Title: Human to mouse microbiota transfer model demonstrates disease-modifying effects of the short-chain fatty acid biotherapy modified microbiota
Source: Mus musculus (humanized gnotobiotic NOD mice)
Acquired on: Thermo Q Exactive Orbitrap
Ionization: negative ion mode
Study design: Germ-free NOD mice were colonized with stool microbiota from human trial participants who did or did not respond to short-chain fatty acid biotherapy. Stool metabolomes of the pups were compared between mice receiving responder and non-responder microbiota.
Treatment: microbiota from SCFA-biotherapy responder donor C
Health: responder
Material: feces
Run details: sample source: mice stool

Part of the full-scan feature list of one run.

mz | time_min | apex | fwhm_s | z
85.0290 | 14.26 | 5.1e5 | 27 | -
169.0503 | 14.26 | 2.5e5 | 35 | -
364.1247 | 14.27 | 1.2e6 | 16 | -
489.3020 | 14.27 | 5.2e5 | 109 | 1
139.0033 | 14.27 | 4.9e5 | 14 | -
204.9749 | 14.27 | 2.5e5 | 18 | -
379.1044 | 14.27 | 2.4e5 | 18 | -
392.1933 | 14.29 | 8.0e5 | 16 | 1
269.1137 | 14.29 | 7.6e5 | 17 | -
202.0353 | 14.29 | 3.3e5 | 26 | -
356.1189 | 14.29 | 3.0e5 | 14 | -
178.0718 | 14.29 | 2.6e5 | 16 | -
218.0665 | 14.30 | 2.2e6 | 53 | -
377.1673 | 14.30 | 1.3e6 | 15 | 1
207.9918 | 14.30 | 1.1e6 | 19 | -
316.1151 | 14.30 | 9.7e5 | 45 | 1
98.9666 | 14.30 | 6.9e5 | 20 | -
230.0281 | 14.30 | 3.8e5 | 14 | -
244.0140 | 14.30 | 3.3e5 | 16 | -
509.0920 | 14.30 | 2.9e5 | 21 | -
399.1504 | 14.30 | 2.8e5 | 19 | -
96.9695 | 14.32 | 1.6e6 | 15 | -
487.3048 | 14.32 | 1.5e6 | 129 | -
320.0440 | 14.32 | 1.2e6 | 23 | -
344.0051 | 14.32 | 9.2e5 | 16 | -
245.0426 | 14.32 | 7.3e5 | 17 | -
314.0858 | 14.32 | 4.9e5 | 24 | -
175.0609 | 14.32 | 4.8e5 | 48 | -
237.1241 | 14.32 | 3.4e5 | 27 | -
267.1346 | 14.32 | 2.8e5 | 18 | -
206.0567 | 14.35 | 1.2e6 | 31 | 1
202.0718 | 14.35 | 8.0e5 | 23 | -
174.0768 | 14.35 | 7.1e5 | 41 | -
293.0994 | 14.35 | 6.5e5 | 13 | -
182.9930 | 14.35 | 6.4e5 | 18 | -
146.0661 | 14.35 | 4.1e5 | 9 | -
187.0247 | 14.35 | 4.0e5 | 24 | -
250.0385 | 14.35 | 3.3e5 | 18 | -
337.0614 | 14.35 | 2.6e5 | 15 | -
171.0295 | 14.36 | 4.4e5 | 28 | -
323.0557 | 14.36 | 2.5e5 | 24 | -
144.0664 | 14.38 | 1.0e6 | 33 | -
274.1281 | 14.38 | 6.8e5 | 21 | -
250.0929 | 14.38 | 5.1e5 | 36 | -
336.0724 | 14.38 | 4.2e5 | 37 | -
262.0386 | 14.38 | 2.8e5 | 61 | -
428.1675 | 14.38 | 2.8e5 | 28 | -
274.1045 | 14.39 | 1.6e6 | 25 | 1
222.0404 | 14.39 | 3.8e5 | 37 | -
382.1971 | 14.39 | 3.4e5 | 16 | -
357.1409 | 14.39 | 2.7e5 | 55 | -
277.1401 | 14.39 | 2.6e5 | 7 | -
368.1562 | 14.39 | 2.5e5 | 22 | -
328.0889 | 14.41 | 1.1e6 | 19 | -
87.0084 | 14.41 | 3.9e5 | 12 | -
464.2142 | 14.41 | 3.3e5 | 16 | -
188.0384 | 14.41 | 2.7e5 | 6 | -
196.0282 | 14.42 | 2.0e6 | 26 | -
107.5219 | 14.42 | 8.2e5 | 13 | -
342.1118 | 14.42 | 2.7e5 | 33 | -
90.9711 | 14.44 | 1.1e6 | 66 | -
170.0456 | 14.44 | 6.6e5 | 18 | -
332.1454 | 14.44 | 6.1e5 | 16 | -
173.0452 | 14.44 | 5.3e5 | 50 | -
198.0404 | 14.44 | 4.6e5 | 34 | -
374.1557 | 14.44 | 3.6e5 | 10 | -
286.0589 | 14.45 | 5.4e5 | 26 | -
243.0617 | 14.45 | 4.1e5 | 46 | -
215.0669 | 14.45 | 3.9e5 | 34 | -
299.0774 | 14.45 | 3.4e5 | 18 | -
172.0612 | 14.45 | 3.2e5 | 41 | -
182.0568 | 14.45 | 3.2e5 | 14 | -
256.0938 | 14.47 | 7.3e5 | 43 | 1
123.0612 | 14.47 | 4.9e5 | 18 | -
216.0343 | 14.47 | 4.8e5 | 6 | -
288.0710 | 14.47 | 3.8e5 | 26 | -
368.1188 | 14.47 | 2.4e5 | 11 | -
89.0241 | 14.48 | 2.8e6 | 6 | -
389.0720 | 14.48 | 1.7e6 | 19 | 1
410.1296 | 14.48 | 3.2e5 | 13 | -
166.0224 | 14.48 | 3.1e5 | 20 | -
188.0737 | 14.48 | 2.8e5 | 11 | -
216.0724 | 14.48 | 2.7e5 | 11 | -
375.1128 | 14.48 | 2.6e5 | 10 | -
326.0883 | 14.48 | 2.5e5 | 30 | -
286.1057 | 14.50 | 6.2e5 | 22 | -
194.0320 | 14.50 | 3.7e5 | 19 | -
470.1452 | 14.50 | 3.4e5 | 16 | -
311.0986 | 14.50 | 3.3e5 | 26 | -
315.0535 | 14.50 | 2.9e5 | 28 | -
321.1304 | 14.50 | 2.5e5 | 21 | -
341.1087 | 14.51 | 1.9e6 | 33 | -
249.0971 | 14.51 | 4.9e5 | 28 | -
146.0663 | 14.51 | 4.5e5 | 5 | -
87.0084 | 14.51 | 4.2e5 | 26 | -
383.0994 | 14.51 | 3.4e5 | 16 | -
242.0776 | 14.51 | 3.3e5 | 20 | -
165.0190 | 14.53 | 3.0e6 | 22 | -
141.0166 | 14.53 | 1.4e6 | 22 | -
255.0508 | 14.53 | 1.1e6 | 48 | -
311.0553 | 14.53 | 8.6e5 | 43 | -
278.0878 | 14.53 | 7.2e5 | 33 | -
216.0365 | 14.53 | 6.2e5 | 18 | -
267.0288 | 14.53 | 5.0e5 | 14 | -
298.1150 | 14.53 | 4.1e5 | 14 | -
226.0829 | 14.53 | 4.1e5 | 16 | -
327.1140 | 14.53 | 4.1e5 | 37 | -
206.0665 | 14.53 | 3.6e5 | 32 | -
381.0816 | 14.53 | 2.5e5 | 26 | -
366.1072 | 14.55 | 4.0e5 | 15 | -
452.1393 | 14.55 | 3.1e5 | 36 | -
414.1614 | 14.55 | 2.9e5 | 11 | -
404.1770 | 14.55 | 2.7e5 | 17 | -
232.0279 | 14.55 | 2.6e5 | 40 | -
260.0767 | 14.56 | 1.2e6 | 59 | -
205.0713 | 14.56 | 7.7e5 | 33 | -
121.0293 | 14.56 | 7.5e5 | 20 | -
215.1146 | 14.56 | 2.7e5 | 15 | -
156.0663 | 14.56 | 2.7e5 | 47 | -
217.0287 | 14.58 | 3.0e6 | 17 | 1
238.0390 | 14.58 | 9.6e5 | 23 | -
153.0164 | 14.58 | 6.7e5 | 26 | -
163.0731 | 14.58 | 3.0e5 | 16 | -
362.1085 | 14.59 | 2.9e6 | 43 | 1
242.0519 | 14.59 | 1.5e6 | 46 | -
146.0254 | 14.59 | 9.9e5 | 8 | -
146.0683 | 14.59 | 7.1e5 | 4 | -
225.0071 | 14.59 | 5.7e5 | 31 | -
155.0652 | 14.59 | 4.9e5 | 21 | -
266.0877 | 14.59 | 3.3e5 | 16 | -
130.0619 | 14.59 | 2.8e5 | 14 | -
303.0175 | 14.59 | 2.8e5 | 37 | -
501.1443 | 14.59 | 2.5e5 | 29 | -
248.0771 | 14.61 | 1.2e6 | 51 | -
164.0715 | 14.61 | 1.1e6 | 21 | -
227.0228 | 14.61 | 8.1e5 | 23 | -
146.0612 | 14.61 | 4.5e5 | 5 | -
425.1667 | 14.61 | 2.7e5 | 18 | -
367.1044 | 14.62 | 1.1e6 | 18 | -
210.0399 | 14.62 | 6.2e5 | 38 | -
225.0611 | 14.62 | 3.7e5 | 27 | -
309.1086 | 14.62 | 2.7e5 | 29 | -
270.0611 | 14.64 | 1.2e6 | 26 | -
223.1086 | 14.65 | 8.5e5 | 13 | -
324.0931 | 14.65 | 4.5e5 | 15 | -
245.0283 | 14.65 | 3.4e5 | 21 | -
314.1353 | 14.67 | 2.4e6 | 17 | -
261.0608 | 14.67 | 3.9e5 | 64 | -
291.1556 | 14.67 | 3.7e5 | 18 | -
225.0401 | 14.68 | 2.9e5 | 36 | -
200.0561 | 14.70 | 2.0e6 | 45 | -
276.0720 | 14.70 | 7.4e5 | 47 | -
222.9913 | 14.70 | 6.8e5 | 17 | -
231.0509 | 14.70 | 6.4e5 | 95 | -
315.1303 | 14.71 | 2.6e6 | 18 | -
187.1085 | 14.71 | 1.6e6 | 15 | -
202.0830 | 14.71 | 1.1e6 | 19 | -
394.1725 | 14.71 | 4.5e5 | 16 | -
614.1914 | 14.71 | 3.8e5 | 13 | -
244.0821 | 14.73 | 6.9e5 | 21 | -
173.0565 | 14.73 | 5.9e5 | 16 | -
279.0173 | 14.73 | 3.4e5 | 23 | -
299.0404 | 14.74 | 7.9e5 | 20 | -
191.0193 | 14.76 | 2.5e6 | 23 | 1
259.0819 | 14.76 | 1.1e6 | 27 | -
316.1337 | 14.76 | 4.6e5 | 14 | -
312.1196 | 14.76 | 4.5e5 | 15 | -
306.0649 | 14.76 | 2.5e5 | 26 | -
349.1606 | 14.77 | 3.2e5 | 24 | -
225.0990 | 14.77 | 2.7e5 | 19 | -
271.0570 | 14.79 | 1.9e6 | 17 | -
325.0345 | 14.79 | 5.1e5 | 15 | -
501.0944 | 14.79 | 4.2e5 | 16 | -
344.0976 | 14.79 | 3.6e5 | 25 | -
420.1332 | 14.79 | 3.4e5 | 17 | -
343.1244 | 14.79 | 3.3e5 | 54 | -
737.2320 | 14.79 | 2.5e5 | 29 | -
283.1047 | 14.79 | 2.5e5 | 13 | -
199.0609 | 14.80 | 5.8e5 | 81 | -
329.1100 | 14.80 | 5.4e5 | 16 | -
316.0845 | 14.80 | 3.6e5 | 13 | -
204.0509 | 14.82 | 1.5e6 | 31 | 1
146.0612 | 14.82 | 8.4e5 | 5 | -
245.0775 | 14.82 | 4.7e5 | 15 | -
288.0816 | 14.82 | 3.7e5 | 26 | -
316.0670 | 14.82 | 3.7e5 | 35 | -
387.0593 | 14.82 | 3.7e5 | 17 | -
235.0645 | 14.82 | 3.1e5 | 16 | -
360.1514 | 14.82 | 2.5e5 | 9 | -
415.1827 | 14.83 | 1.1e6 | 47 | -
92.0473 | 14.83 | 3.9e5 | 14 | -
317.0864 | 14.83 | 3.4e5 | 24 | -
232.0457 | 14.85 | 3.0e6 | 17 | 1
152.0594 | 14.85 | 2.4e6 | 17 | -
146.0577 | 14.85 | 1.5e6 | 16 | -
146.0552 | 14.85 | 1.4e6 | 18 | -
280.0925 | 14.85 | 8.3e5 | 16 | -
146.0298 | 14.85 | 8.0e5 | 9 | -
228.0510 | 14.85 | 7.0e5 | 42 | -
270.1091 | 14.85 | 6.6e5 | 17 | -
257.1250 | 14.85 | 5.0e5 | 14 | -
361.1239 | 14.85 | 4.3e5 | 9 | -
287.0342 | 14.85 | 3.9e5 | 20 | -
331.0459 | 14.85 | 3.7e5 | 12 | -
293.0989 | 14.85 | 3.0e5 | 15 | -
488.1601 | 14.85 | 2.6e5 | 19 | -
234.0615 | 14.86 | 3.0e6 | 19 | -
287.0766 | 14.86 | 2.7e6 | 43 | -
315.0813 | 14.86 | 2.7e6 | 12 | -
348.0913 | 14.86 | 1.3e6 | 36 | -
147.0430 | 14.86 | 8.2e5 | 18 | -
337.0618 | 14.86 | 5.5e5 | 10 | -
310.0564 | 14.86 | 4.4e5 | 14 | -
251.0555 | 14.86 | 4.2e5 | 18 | -
416.1188 | 14.86 | 4.0e5 | 25 | -
319.0658 | 14.86 | 3.8e5 | 16 | -
246.0613 | 14.88 | 2.4e6 | 18 | -
130.0507 | 14.88 | 2.4e6 | 45 | 1
326.1087 | 14.88 | 2.3e6 | 37 | -
150.0227 | 14.88 | 1.5e6 | 18 | -
202.0031 | 14.88 | 1.2e6 | 18 | -
182.0456 | 14.88 | 8.8e5 | 21 | -
272.1248 | 14.88 | 6.3e5 | 19 | -
335.1454 | 14.88 | 5.7e5 | 17 | -
184.0613 | 14.88 | 4.8e5 | 22 | -
209.0451 | 14.88 | 4.4e5 | 26 | -
181.0139 | 14.88 | 3.6e5 | 22 | -
330.0984 | 14.88 | 3.4e5 | 24 | -
280.0482 | 14.88 | 3.3e5 | 26 | -
291.0711 | 14.88 | 3.0e5 | 37 | -
244.0456 | 14.90 | 1.9e6 | 22 | -
224.0672 | 14.90 | 1.8e6 | 19 | -
273.0610 | 14.90 | 1.7e6 | 49 | -
303.0713 | 14.90 | 1.2e6 | 26 | -
184.0013 | 14.90 | 7.4e5 | 16 | -
300.0483 | 14.90 | 5.0e5 | 14 | -
297.1451 | 14.90 | 4.8e5 | 15 | -
300.0839 | 14.90 | 3.9e5 | 23 | -
265.0824 | 14.90 | 3.6e5 | 22 | -
153.0554 | 14.90 | 3.5e5 | 15 | -
435.1123 | 14.90 | 3.1e5 | 24 | -
260.9799 | 14.90 | 2.6e5 | 25 | -
281.1136 | 14.90 | 2.5e5 | 14 | -
186.0258 | 14.91 | 9.4e5 | 16 | -
262.0563 | 14.91 | 8.0e5 | 34 | -
248.0229 | 14.91 | 4.3e5 | 16 | -
216.0588 | 14.91 | 3.0e5 | 5 | -
110.0245 | 14.91 | 3.0e5 | 21 | -
146.0360 | 14.93 | 1.4e6 | 16 | -
384.0955 | 14.93 | 4.4e5 | 17 | -
529.1872 | 14.93 | 3.5e5 | 14 | -
354.1037 | 14.93 | 3.1e5 | 40 | -
247.0648 | 14.93 | 2.9e5 | 32 | -
241.0019 | 14.93 | 2.6e5 | 14 | -
131.0347 | 14.94 | 2.7e6 | 42 | -
146.0646 | 14.94 | 1.6e6 | 4 | -
290.0872 | 14.94 | 1.1e6 | 20 | -
146.0230 | 14.94 | 1.1e6 | 6 | -
301.0527 | 14.94 | 9.5e5 | 21 | -
236.0229 | 14.94 | 4.0e5 | 19 | -
430.2293 | 14.94 | 3.6e5 | 20 | -
174.0655 | 14.94 | 3.4e5 | 12 | -
389.1665 | 14.94 | 3.0e5 | 26 | -
279.0716 | 14.94 | 2.9e5 | 36 | -
174.0542 | 14.94 | 2.8e5 | 8 | -
174.0131 | 14.94 | 2.7e5 | 9 | -
332.1099 | 14.94 | 2.6e5 | 17 | -
173.0927 | 14.96 | 6.8e5 | 13 | -
355.1499 | 14.96 | 5.8e5 | 15 | -
320.0979 | 14.96 | 3.9e5 | 17 | -
451.1925 | 14.96 | 2.9e5 | 18 | -
359.0615 | 15.00 | 2.0e6 | 22 | -
317.1472 | 15.00 | 2.5e5 | 20 | -
156.0299 | 15.00 | 2.5e5 | 20 | -
196.0612 | 15.02 | 7.7e5 | 21 | -
464.2138 | 15.02 | 4.7e5 | 16 | -
293.1230 | 15.02 | 2.8e5 | 16 | -
124.0399 | 15.03 | 2.3e6 | 24 | -
142.0507 | 15.03 | 1.0e6 | 35 | -
167.0435 | 15.03 | 6.0e5 | 15 | -
188.1036 | 15.03 | 4.8e5 | 15 | -
174.0560 | 15.03 | 3.4e5 | 5 | -
266.0885 | 15.03 | 2.6e5 | 15 | -
201.0383 | 15.05 | 8.7e5 | 53 | -
229.0349 | 15.05 | 7.9e5 | 25 | -
360.0648 | 15.05 | 3.4e5 | 18 | -
445.1559 | 15.05 | 2.8e5 | 33 | -
269.0883 | 15.05 | 2.6e5 | 55 | -
160.0612 | 15.06 | 1.3e6 | 34 | -
152.0724 | 15.06 | 1.0e6 | 14 | -
127.0511 | 15.06 | 4.2e5 | 16 | -
291.1193 | 15.06 | 4.1e5 | 16 | -
360.1223 | 15.06 | 4.1e5 | 11 | -
306.1193 | 15.06 | 3.8e5 | 25 | -
95.0136 | 15.06 | 2.8e5 | 22 | -
325.1250 | 15.08 | 7.7e5 | 10 | -
87.0084 | 15.08 | 4.7e5 | 22 | -
141.0042 | 15.08 | 4.4e5 | 16 | -
125.0241 | 15.08 | 3.9e5 | 28 | -
94.0296 | 15.08 | 3.6e5 | 24 | -
482.1991 | 15.08 | 2.6e5 | 21 | -
119.0347 | 15.09 | 2.8e6 | 24 | 1
143.0347 | 15.09 | 2.2e6 | 47 | -
381.1014 | 15.09 | 6.0e5 | 10 | -
155.0348 | 15.09 | 3.1e5 | 33 | -
240.0255 | 15.09 | 3.0e5 | 14 | -
321.0796 | 15.09 | 2.8e5 | 28 | -
205.0350 | 15.09 | 2.4e5 | 38 | -
359.1192 | 15.11 | 2.3e6 | 13 | -
149.0452 | 15.11 | 8.4e5 | 25 | -
371.1564 | 15.11 | 3.5e5 | 18 | -
260.1247 | 15.12 | 1.6e6 | 14 | 1
207.0507 | 15.14 | 1.0e6 | 32 | -
218.0392 | 15.14 | 4.4e5 | 16 | -
494.2842 | 15.14 | 3.2e5 | 79 | -
310.0685 | 15.15 | 6.5e5 | 19 | 1
378.1033 | 15.15 | 3.5e5 | 26 | -
423.1185 | 15.15 | 3.2e5 | 18 | -
340.1113 | 15.17 | 8.8e5 | 16 | -
531.2776 | 15.17 | 4.3e5 | 17 | -
241.0937 | 15.17 | 3.3e5 | 17 | -
314.0871 | 15.17 | 3.1e5 | 23 | -
114.0275 | 15.17 | 2.7e5 | 25 | -
118.0508 | 15.18 | 1.3e6 | 22 | -
247.0931 | 15.18 | 7.1e5 | 18 | -
373.1591 | 15.18 | 5.4e5 | 15 | -
274.0553 | 15.18 | 4.9e5 | 47 | -
267.0717 | 15.18 | 3.5e5 | 25 | -
316.1149 | 15.20 | 1.0e6 | 32 | -
245.0663 | 15.20 | 9.4e5 | 22 | -
312.0934 | 15.20 | 7.8e5 | 14 | -
185.0453 | 15.20 | 5.9e5 | 19 | -
355.1245 | 15.20 | 3.2e5 | 16 | -
178.0719 | 15.20 | 3.2e5 | 19 | -
291.0175 | 15.20 | 3.1e5 | 20 | -
473.1492 | 15.20 | 2.8e5 | 16 | -
218.0300 | 15.20 | 2.7e5 | 14 | -
423.0593 | 15.20 | 2.5e5 | 13 | -
253.1190 | 15.21 | 2.5e6 | 15 | 1
251.0227 | 15.21 | 1.1e6 | 24 | -
171.0061 | 15.21 | 7.8e5 | 14 | -
114.0194 | 15.21 | 5.5e5 | 26 | -
451.1662 | 15.21 | 5.4e5 | 12 | -
187.9874 | 15.21 | 4.7e5 | 15 | -
115.0034 | 15.23 | 1.4e6 | 19 | -
239.0667 | 15.23 | 5.4e5 | 16 | -
258.0608 | 15.23 | 5.3e5 | 21 | -
338.0868 | 15.23 | 4.1e5 | 15 | -
305.1066 | 15.23 | 3.5e5 | 27 | -
459.1719 | 15.23 | 2.5e5 | 62 | -
211.0010 | 15.24 | 1.6e6 | 19 | 1
327.0872 | 15.24 | 9.0e5 | 20 | 1
332.1459 | 15.24 | 8.8e5 | 33 | -
289.1402 | 15.24 | 6.0e5 | 30 | -
515.1715 | 15.24 | 5.8e5 | 16 | -
357.1418 | 15.24 | 5.1e5 | 18 | -
352.9963 | 15.24 | 4.6e5 | 13 | -
157.0139 | 15.24 | 4.0e5 | 18 | -
265.0563 | 15.24 | 3.9e5 | 25 | -
236.0771 | 15.24 | 3.8e5 | 24 | -
231.0618 | 15.24 | 2.8e5 | 31 | -
154.0119 | 15.26 | 2.8e6 | 16 | 1
190.0507 | 15.26 | 4.2e5 | 24 | -
318.0819 | 15.26 | 3.7e5 | 30 | -
287.0503 | 15.26 | 3.5e5 | 11 | -
354.9933 | 15.26 | 2.7e5 | 11 | -
229.0116 | 15.26 | 2.6e5 | 15 | -
283.0968 | 15.28 | 2.0e6 | 21 | 1
229.0461 | 15.28 | 9.2e5 | 18 | -
213.0401 | 15.28 | 6.8e5 | 98 | -
189.0401 | 15.28 | 6.3e5 | 24 | -
169.9859 | 15.28 | 6.1e5 | 13 | -
282.0888 | 15.28 | 5.4e5 | 20 | -
275.0764 | 15.28 | 5.0e5 | 28 | -
284.0441 | 15.28 | 4.7e5 | 26 | -
115.0398 | 15.28 | 4.3e5 | 28 | -
321.1161 | 15.28 | 4.1e5 | 13 | -
253.0563 | 15.28 | 4.0e5 | 79 | -
334.0758 | 15.28 | 3.8e5 | 18 | -
172.0098 | 15.28 | 3.4e5 | 15 | -
267.0509 | 15.28 | 3.3e5 | 21 | -
220.0823 | 15.28 | 3.2e5 | 43 | -
132.0220 | 15.28 | 3.0e5 | 15 | -
171.0296 | 15.29 | 2.8e6 | 22 | 1
304.1031 | 15.29 | 2.4e6 | 51 | -
159.0296 | 15.29 | 1.5e6 | 23 | -
266.0774 | 15.29 | 6.0e5 | 15 | -
290.0448 | 15.29 | 4.1e5 | 39 | -
253.0020 | 15.29 | 3.0e5 | 17 | -
486.1827 | 15.29 | 2.6e5 | 18 | -
384.1879 | 15.29 | 2.6e5 | 16 | -
551.2563 | 15.29 | 2.5e5 | 51 | -
286.0925 | 15.31 | 5.1e5 | 35 | -
190.0717 | 15.31 | 3.2e5 | 42 | -
443.1435 | 15.31 | 3.1e5 | 12 | -
336.0387 | 15.31 | 3.0e5 | 28 | -
216.0121 | 15.31 | 2.7e5 | 15 | -
539.2343 | 15.31 | 2.4e5 | 16 | -
217.0825 | 15.32 | 1.9e6 | 22 | 1
336.0930 | 15.32 | 1.4e6 | 32 | -
